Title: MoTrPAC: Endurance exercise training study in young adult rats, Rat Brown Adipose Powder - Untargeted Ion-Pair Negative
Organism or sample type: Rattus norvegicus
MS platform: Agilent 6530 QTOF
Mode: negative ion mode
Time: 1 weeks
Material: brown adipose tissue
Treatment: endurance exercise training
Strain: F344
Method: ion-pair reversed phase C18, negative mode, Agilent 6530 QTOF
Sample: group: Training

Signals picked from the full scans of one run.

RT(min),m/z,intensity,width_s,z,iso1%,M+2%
11.02,835.041,8.2e3,5,1,34,-
11.02,739.203,4.3e3,18,1,45,-
11.03,590.930,7.9e3,10,1,20,-
11.03,955.972,3.6e3,4,-,-,-
11.03,1115.992,3.5e3,3,-,-,-
11.03,576.910,2.9e3,9,-,-,-
11.03,805.986,2.5e3,4,-,-,-
11.05,1087.877,8.0e3,9,1,35,18
11.05,549.952,3.5e3,22,-,-,-
11.05,618.922,3.1e3,11,-,-,-
11.08,1078.928,8.5e3,9,1,30,17
11.08,643.878,3.6e3,11,1,22,-
11.08,1109.859,3.2e3,8,1,39,-
11.10,1100.912,4.4e3,8,1,31,-
11.10,462.191,4.0e3,11,1,30,-
11.10,1122.893,2.8e3,8,1,37,-
11.12,634.930,6.9e3,12,1,23,-
11.12,719.907,5.6e3,11,1,18,-
11.13,804.885,4.0e3,10,1,26,-
11.13,772.178,3.0e3,7,1,42,-
11.13,697.926,2.9e3,13,-,-,-
11.13,889.863,2.3e3,12,-,-,-
11.15,146.966,1.0e4,10,-,-,-
11.15,974.840,3.0e3,8,-,-,-
11.16,749.925,6.6e3,9,1,34,11
11.18,749.247,2.5e3,6,1,23,-
11.20,401.898,2.3e3,9,-,-,-
11.21,132.924,1.1e4,12,-,-,-
11.21,100.934,7.4e3,10,-,-,-
11.21,395.150,4.5e3,10,1,25,-
11.21,194.989,4.3e3,9,-,-,-
11.21,161.914,3.9e3,10,-,-,-
11.21,116.929,3.7e3,8,-,-,-
11.21,379.297,2.5e3,6,-,-,-
11.21,459.194,2.4e3,6,1,25,-
11.23,115.921,5.7e3,12,-,-,-
11.23,951.136,5.2e3,7,1,57,25
11.23,823.121,4.3e3,6,-,-,-
11.23,822.126,3.2e3,5,-,-,-
11.23,945.133,3.2e3,7,1,58,24
11.23,792.176,2.9e3,5,1,40,-
11.23,241.011,2.9e3,7,-,-,-
11.23,1064.203,2.8e3,5,1,32,-
11.25,1042.221,9.7e3,6,1,42,24
11.25,1146.070,7.8e3,9,1,49,29
11.25,63.993,5.2e3,8,-,-,-
11.25,62.989,3.5e3,8,-,-,-
11.25,128.950,2.4e3,7,-,-,-
11.25,125.983,2.3e3,6,-,-,-
11.26,126.989,3.5e3,8,-,-,-
11.28,1137.120,1.1e4,11,1,46,24
11.28,1159.103,5.4e3,7,1,50,23
11.28,561.541,4.8e3,9,2,37,-
11.28,1108.624,3.1e3,7,2,193,-
11.30,1097.631,1.0e4,7,2,88,-
11.30,226.995,3.8e3,8,-,-,-
11.30,1171.780,2.7e3,5,2,81,-
11.31,1129.093,2.7e3,9,1,49,90
11.31,838.128,2.6e3,6,-,-,-
11.31,1121.153,2.3e3,8,-,-,-
11.33,546.076,1.0e4,6,2,37,-
11.33,1115.643,2.4e3,7,1,47,-
11.35,59.015,1.0e4,12,-,-,-
11.35,1104.149,5.2e3,13,2,105,-
11.36,1014.152,1.2e4,6,1,45,24
11.36,940.622,7.6e3,5,2,90,-
11.36,951.613,4.1e3,6,2,97,-
11.36,1036.133,3.7e3,6,1,27,25
11.36,945.098,2.2e3,3,-,-,-
11.38,852.142,9.8e3,6,1,33,20
11.38,382.550,2.9e3,6,-,-,-
11.38,814.089,2.8e3,5,-,-,-
11.38,506.574,2.4e3,5,-,-,-
11.40,1182.634,2.8e3,4,2,126,-
11.40,1171.641,2.7e3,4,1,64,-
11.40,867.046,2.2e3,5,-,-,-
11.41,1065.001,4.6e3,6,1,34,-
11.41,999.318,4.2e3,6,1,42,20
11.41,798.096,2.7e3,7,-,-,-
11.43,1103.144,9.0e3,7,-,-,-
11.43,1125.118,4.7e3,5,-,-,-
11.43,1149.978,3.0e3,6,-,-,-
11.43,982.023,2.6e3,9,-,-,-
11.43,1147.100,2.4e3,5,1,44,-
11.45,415.212,2.5e3,5,-,-,-
11.46,634.929,3.2e3,19,1,16,-
11.46,719.906,2.5e3,22,-,-,-
11.48,399.322,5.6e3,9,1,28,-
11.48,339.301,3.2e3,9,1,30,-
11.48,866.123,2.8e3,5,1,34,-
11.48,685.131,2.5e3,5,1,32,-
11.50,852.091,9.7e3,6,1,30,14
11.50,937.059,9.2e3,6,1,27,12
11.50,915.077,8.3e3,6,1,28,12
11.50,402.297,5.5e3,7,1,26,-
11.50,1022.036,5.1e3,7,1,34,-
11.50,1107.014,3.2e3,7,1,35,-
11.50,1191.990,2.4e3,7,1,42,-
11.50,1042.220,2.3e3,6,1,53,18
11.51,432.181,4.1e3,5,1,18,-
11.51,471.156,2.8e3,5,1,24,-
11.51,780.121,2.6e3,6,-,-,-
11.53,366.265,9.8e3,7,1,27,-
11.53,1055.346,4.9e3,5,1,48,-
11.56,637.286,2.7e3,5,1,29,-
11.58,818.012,7.4e3,7,2,55,-
11.58,866.155,4.5e3,8,1,27,15
11.63,852.142,2.7e3,6,-,-,-
11.65,1188.134,3.7e3,7,1,48,28
11.66,560.591,7.8e3,6,2,40,-
11.66,1166.152,6.5e3,6,1,50,32
11.68,477.184,7.6e3,5,1,10,-
11.68,168.990,6.5e3,5,-,-,-
11.73,784.150,6.0e3,6,1,41,12
11.75,357.312,2.9e3,10,-,-,-
11.76,1104.178,2.6e3,7,-,-,-
11.78,756.183,4.7e3,6,1,27,-
11.80,201.023,3.9e3,5,-,-,-
11.83,822.134,8.1e3,5,1,29,-
11.83,485.335,2.5e3,8,1,34,-
11.83,736.109,2.5e3,8,2,68,-
11.85,339.302,1.2e4,7,1,22,-
11.85,259.001,2.6e3,10,-,-,-
11.86,486.876,6.7e3,36,-,-,-
11.91,316.921,7.1e3,38,-,-,-
11.93,244.986,4.5e3,9,-,-,-
11.93,180.990,3.0e3,8,-,-,-
11.95,826.787,5.6e3,27,1,9,-
11.96,343.260,4.0e3,9,1,21,-
11.98,741.809,6.4e3,27,-,-,-
12.00,231.944,3.6e3,41,-,-,-
12.00,1081.720,3.0e3,27,-,-,-
12.01,656.832,6.5e3,34,-,-,-
12.01,996.743,4.1e3,27,-,-,-
12.01,621.896,2.9e3,13,-,-,-
12.03,880.174,2.4e3,6,-,-,-
12.05,571.854,7.7e3,29,-,-,-
12.05,357.312,3.3e3,9,1,33,-
12.06,911.765,4.7e3,27,-,-,-
12.06,1166.698,3.0e3,21,-,-,-
12.10,432.272,6.9e3,8,1,23,-
12.11,305.023,2.2e3,11,-,-,-
12.15,565.837,5.1e3,22,-,-,-
12.15,465.989,2.6e3,9,-,-,-
12.16,299.007,6.3e3,11,-,-,-
12.16,381.011,4.4e3,15,-,-,-
12.16,383.985,3.3e3,19,-,-,-
12.16,374.995,3.2e3,9,-,-,-
12.16,559.820,3.0e3,13,-,-,-
12.16,301.982,2.8e3,10,-,-,-
12.18,858.132,9.5e3,6,1,31,12
12.18,222.953,4.3e3,13,-,-,-
12.18,814.753,3.3e3,13,-,-,-
12.18,377.967,2.4e3,8,-,-,-
12.18,457.000,2.3e3,9,-,-,-
12.18,889.061,2.3e3,7,1,30,-
12.18,937.093,2.3e3,6,-,-,-
12.18,943.109,2.2e3,7,-,-,-
12.20,217.003,8.9e3,15,-,-,-
12.20,219.978,6.1e3,12,-,-,-
12.20,395.882,5.4e3,21,-,-,-
12.20,644.797,3.3e3,10,-,-,-
12.20,729.775,2.9e3,14,-,-,-
12.20,474.843,2.8e3,7,-,-,-
12.20,984.708,2.5e3,20,-,-,-
12.23,310.904,5.3e3,14,-,-,-
12.25,480.860,4.2e3,22,-,-,-
12.26,650.815,4.5e3,24,-,-,-
12.26,389.241,3.8e3,8,-,-,-
12.28,848.149,2.6e3,8,1,45,-
12.31,735.792,4.1e3,54,-,-,-
12.31,430.329,3.6e3,6,1,34,-
12.31,386.230,2.7e3,6,-,-,-
12.36,210.150,5.3e3,6,-,-,-
12.38,820.770,3.4e3,57,-,-,-
12.38,343.260,3.0e3,6,-,-,-
12.40,408.056,3.6e3,6,-,-,-
12.40,990.724,2.8e3,50,-,-,-
12.40,499.189,2.7e3,6,1,22,-
12.40,311.123,2.2e3,6,-,-,-
12.43,431.228,4.6e3,6,1,33,-
12.46,872.145,3.5e3,8,1,35,-
12.46,1094.081,2.6e3,7,-,-,-
12.48,414.260,9.4e3,6,1,25,-
12.48,924.125,3.2e3,6,1,23,-
12.50,1009.102,2.2e3,7,-,-,-
12.55,391.005,2.5e3,34,-,-,-
12.58,294.984,4.2e3,6,-,-,-
12.61,905.747,3.2e3,49,-,-,-
12.61,1075.701,2.6e3,50,-,-,-
12.65,512.269,6.6e3,6,1,33,-
12.65,433.023,2.3e3,8,-,-,-
12.66,514.284,4.2e3,9,1,43,-
12.66,454.051,3.4e3,5,-,-,-
12.66,597.246,2.7e3,4,-,-,-
12.66,483.020,2.2e3,14,-,-,-
12.68,484.375,3.4e3,6,-,-,-
12.68,527.026,2.3e3,19,-,-,-
12.68,561.025,2.2e3,10,-,-,-
12.70,385.015,2.5e3,7,-,-,-
